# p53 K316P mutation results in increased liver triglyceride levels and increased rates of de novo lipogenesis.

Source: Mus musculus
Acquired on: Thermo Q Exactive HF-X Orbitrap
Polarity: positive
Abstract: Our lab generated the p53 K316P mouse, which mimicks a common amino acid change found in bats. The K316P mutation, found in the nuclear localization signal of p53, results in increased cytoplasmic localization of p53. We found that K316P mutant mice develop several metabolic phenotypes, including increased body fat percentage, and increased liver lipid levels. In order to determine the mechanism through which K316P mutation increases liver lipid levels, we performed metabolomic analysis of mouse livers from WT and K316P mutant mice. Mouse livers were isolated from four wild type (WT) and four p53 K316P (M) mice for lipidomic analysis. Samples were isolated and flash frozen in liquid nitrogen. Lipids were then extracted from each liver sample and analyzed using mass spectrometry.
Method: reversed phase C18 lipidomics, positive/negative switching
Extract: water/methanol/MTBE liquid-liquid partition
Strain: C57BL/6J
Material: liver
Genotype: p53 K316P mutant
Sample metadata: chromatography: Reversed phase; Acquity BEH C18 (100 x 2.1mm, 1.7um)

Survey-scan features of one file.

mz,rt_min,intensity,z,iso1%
920.5375,8.80,3.3e6,-,-
547.4020,8.80,3.1e6,-,-
826.5939,8.80,3.0e6,-,-
1625.0753,8.80,2.4e6,-,-
930.4916,8.80,1.8e6,-,-
282.2788,8.80,1.5e6,-,-
712.4914,8.80,1.4e6,-,-
738.5059,8.82,2.5e7,1,45
597.4873,8.82,1.5e7,1,51
671.5029,8.82,1.1e7,1,44
1568.0643,8.82,6.3e6,-,-
883.5328,8.82,4.0e6,-,-
760.4875,8.82,3.5e6,-,-
590.4817,8.82,2.8e6,-,-
827.5960,8.82,2.7e6,-,-
792.4928,8.82,2.6e6,-,-
879.7421,8.82,2.2e6,-,-
1592.0684,8.85,2.3e7,1,99
704.5208,8.85,1.7e7,1,37
776.5194,8.85,1.1e7,1,63
1614.0442,8.85,9.0e6,1,100
728.5212,8.85,4.1e6,1,49
1500.0054,8.85,3.4e6,-,-
1591.0490,8.85,2.9e6,-,-
784.4869,8.87,2.0e7,1,48
1524.0048,8.87,1.4e7,1,105
1632.0972,8.87,6.8e6,1,89
1516.0351,8.87,2.7e6,-,-
445.3671,8.87,2.2e6,-,-
1542.0522,8.89,2.4e7,1,103
1534.0840,8.89,1.3e7,1,84
1564.0273,8.89,7.8e6,1,144
800.4611,8.89,3.1e6,-,-
786.5603,8.89,1.9e6,-,-
1582.0833,8.91,1.3e7,1,98
743.4616,8.91,1.1e7,1,35
1481.1043,8.91,4.8e6,1,100
1587.0172,8.91,2.2e6,-,-
774.5643,8.94,1.4e7,1,52
723.5417,8.94,8.2e6,1,49
1608.1002,8.94,6.9e6,-,-
842.5103,8.94,6.5e6,-,-
1607.0878,8.94,3.3e6,-,-
816.5518,8.94,2.8e6,-,-
790.5748,8.94,2.7e6,-,-
872.7700,8.94,2.1e6,-,-
243.2876,8.96,4.8e6,-,-
798.5630,8.96,3.4e6,-,-
340.3936,8.96,1.3e6,-,-
1510.0842,8.98,1.9e7,1,102
878.5655,8.98,1.3e7,1,57
602.5116,8.98,8.9e6,-,-
742.5372,8.98,7.9e6,-,-
1194.8183,8.98,6.3e6,-,-
768.4933,8.98,5.9e6,-,-
1572.0987,8.98,4.5e6,-,-
562.5187,9.01,2.2e7,1,42
844.5238,9.01,1.7e7,1,50
1637.1392,9.01,1.6e7,-,-
1569.0717,9.01,7.7e6,-,-
1618.0777,9.01,4.5e6,-,-
1558.0838,9.01,3.2e6,-,-
1486.0859,9.03,2.5e7,1,83
1594.0845,9.03,2.1e7,1,106
1548.0984,9.03,1.2e7,1,95
1662.1520,9.03,1.2e7,1,94
881.5122,9.03,9.6e6,1,57
1598.1207,9.05,2.4e7,1,81
1647.0474,9.05,7.8e6,-,-
834.5292,9.05,6.8e6,1,52
1688.0805,9.05,5.8e6,-,-
1674.0699,9.05,5.0e6,-,-
1649.0550,9.05,3.3e6,-,-
859.5322,9.07,2.6e7,1,35
876.5579,9.07,1.6e7,1,58
1638.1512,9.07,1.1e7,1,104
1574.1162,9.07,1.1e7,1,73
1625.1417,9.07,1.0e7,-,-
1665.0934,9.07,1.0e7,1,108
218.6948,9.07,9.4e6,-,-
1718.0567,9.07,6.8e6,-,-
1745.0815,9.07,4.9e6,-,-
835.5980,9.07,3.9e6,-,-
1642.0974,9.09,4.2e6,-,-
313.2732,9.09,4.0e6,-,-
1544.0676,9.12,2.0e7,1,84
885.5472,9.12,1.8e7,1,59
902.5748,9.12,1.7e7,1,51
1598.0274,9.12,4.2e6,-,-
1494.0538,9.14,2.1e7,1,107
1623.0461,9.14,9.4e6,1,98
907.5313,9.14,8.0e6,-,-
621.4869,9.16,2.2e7,1,46
1518.0506,9.16,1.9e7,1,84
794.5087,9.16,1.1e7,-,-
883.6042,9.16,5.0e6,-,-
857.5873,9.18,2.1e7,-,-
369.4284,9.18,2.7e6,-,-
844.5862,9.21,1.2e7,1,50
835.5330,9.21,5.8e6,1,69
852.5581,9.21,5.4e6,-,-
651.5329,9.21,2.8e6,-,-
302.1883,9.21,1.6e6,-,-
814.5374,9.23,1.6e7,1,69
882.6005,9.23,9.1e6,-,-
673.5193,9.23,8.4e6,-,-
1591.5933,9.23,5.3e6,2,103
502.3287,9.23,3.3e6,-,-
820.5249,9.25,2.0e7,1,47
861.5496,9.25,4.7e6,-,-
520.3398,9.25,4.1e6,-,-
1594.0784,9.25,3.3e6,-,-
750.5069,9.27,1.5e7,1,42
1471.1284,9.27,8.5e6,1,72
609.4877,9.27,8.3e6,1,33
1532.0692,9.27,6.3e6,1,65
1664.1646,9.27,4.6e6,-,-
1581.0688,9.27,1.8e6,1,145
1528.0364,9.29,1.7e7,1,93
816.5905,9.29,9.7e6,1,55
1497.0721,9.29,8.6e6,1,56
721.5850,9.29,7.8e6,-,-
1524.1013,9.29,5.5e6,1,87
745.4779,9.29,4.8e6,-,-
1625.0648,9.29,3.0e6,-,-
337.2737,9.29,2.8e6,-,-
803.4803,9.29,1.6e6,-,-
858.6003,9.31,2.4e7,1,56
776.5222,9.31,1.9e7,1,42
1577.1406,9.31,1.5e7,-,-
790.5354,9.31,1.4e7,-,-
810.5277,9.31,1.4e7,1,46
718.5374,9.31,1.1e7,1,46
1478.0221,9.31,1.1e7,1,110
635.5036,9.31,9.3e6,1,51
736.4886,9.31,6.9e6,-,-
1568.0507,9.31,6.0e6,-,-
711.5405,9.31,5.3e6,-,-
855.5702,9.31,5.0e6,-,-
1549.0236,9.31,4.8e6,1,78
1542.0433,9.31,4.2e6,1,62
1184.8408,9.31,3.1e6,1,69
1500.0079,9.31,3.1e6,-,-
1555.0579,9.31,3.0e6,-,-
650.5228,9.31,2.3e6,-,-
1514.0201,9.31,1.9e6,-,-
1558.0869,9.34,4.0e6,1,88
874.7867,9.34,3.6e6,-,-
428.2843,9.34,2.4e6,-,-
242.2842,9.36,2.6e7,-,-
816.5502,9.36,1.1e7,-,-
760.4879,9.36,9.7e6,-,-
1502.0217,9.36,9.6e6,1,85
822.5972,9.36,3.6e6,-,-
313.2732,9.36,3.4e6,-,-
240.2319,9.36,2.8e6,-,-
1592.1619,9.38,1.2e7,-,-
339.2890,9.38,7.9e6,-,-
1603.1446,9.38,2.5e6,-,-
1512.1025,9.41,2.5e7,1,92
1570.0863,9.41,1.7e7,1,110
1600.1337,9.41,1.2e7,1,93
1545.0716,9.41,9.0e6,-,-
1552.1269,9.47,1.7e7,1,38
218.6915,9.47,1.6e7,-,-
812.5320,9.47,4.4e6,-,-
201.7665,9.47,4.1e6,-,-
837.5974,9.51,3.8e6,-,-
1637.6299,9.54,1.8e7,-,-
1623.6190,9.54,1.6e7,1,78
1660.1296,9.54,1.5e7,1,115
1652.6031,9.54,1.5e7,-,-
1650.1396,9.54,1.4e7,-,-
1639.5929,9.54,1.3e7,1,95
1653.1014,9.54,1.2e7,-,-
780.5525,9.56,2.4e7,1,64
870.5412,9.56,1.5e7,1,51
1586.1141,9.56,7.7e6,1,96
613.5187,9.56,6.4e6,-,-
369.3513,9.56,5.7e6,-,-
742.5300,9.56,5.1e6,-,-
1610.1142,9.56,5.0e6,-,-
715.5099,9.56,4.4e6,-,-
752.5214,9.58,2.0e7,1,42
880.5805,9.58,1.4e7,-,-
810.5276,9.58,1.3e7,-,-
611.5032,9.58,1.2e7,-,-
884.6169,9.58,6.3e6,-,-
243.2875,9.58,5.0e6,-,-
1628.1623,9.58,4.6e6,-,-
768.5525,9.58,4.1e6,-,-
1624.1262,9.60,2.0e7,1,89
836.6017,9.60,1.7e7,-,-
778.5368,9.60,1.7e7,1,46
368.4250,9.60,8.7e6,-,-
575.5020,9.60,7.0e6,-,-
1551.0229,9.62,2.4e7,-,-
714.5060,9.62,1.0e7,-,-
1623.1201,9.62,7.3e6,-,-
628.5367,9.62,3.8e6,-,-
